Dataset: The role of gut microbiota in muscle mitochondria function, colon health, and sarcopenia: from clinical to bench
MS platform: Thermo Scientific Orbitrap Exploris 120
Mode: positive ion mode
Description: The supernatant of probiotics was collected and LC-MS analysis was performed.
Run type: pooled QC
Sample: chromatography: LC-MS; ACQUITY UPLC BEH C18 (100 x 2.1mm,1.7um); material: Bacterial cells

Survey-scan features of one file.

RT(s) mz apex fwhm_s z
181 850.4 9.0e5 3 -
181 569.3 8.2e5 4 -
181 241.1 7.6e5 4 -
181 350.2 7.1e5 9 -
181 110.1 5.6e5 3 -
181 810.0 5.2e5 6 1
181 559.3 5.2e5 5 -
182 698.4 6.6e6 5 1
182 351.2 5.7e6 3 1
182 387.2 5.6e6 5 1
182 306.2 5.1e6 3 -
182 358.2 2.8e6 3 -
182 720.4 2.2e6 4 1
182 539.3 1.5e6 2 1
182 409.2 1.5e6 3 -
182 575.3 1.4e6 4 -
182 361.2 1.2e6 6 -
182 524.3 1.1e6 3 -
182 546.3 9.8e5 5 -
182 525.3 8.1e5 4 -
182 497.2 7.8e5 3 -
182 613.3 7.2e5 3 -
182 499.3 5.9e5 6 -
182 383.2 5.4e5 7 -
182 310.1 6.9e6 3 1
182 265.1 5.8e6 4 -
182 343.2 3.6e6 3 -
182 147.0 3.0e6 3 -
182 123.0 2.9e6 3 -
182 744.3 2.9e6 3 1
182 331.2 2.8e6 3 -
182 591.3 2.6e6 3 -
182 401.3 2.1e6 5 -
182 344.1 2.0e6 3 -
182 342.2 1.6e6 3 -
182 217.1 1.6e6 3 -
182 655.3 1.4e6 3 -
182 1001.5 1.2e6 3 1
182 635.4 1.0e6 3 1
182 851.5 1.0e6 4 1
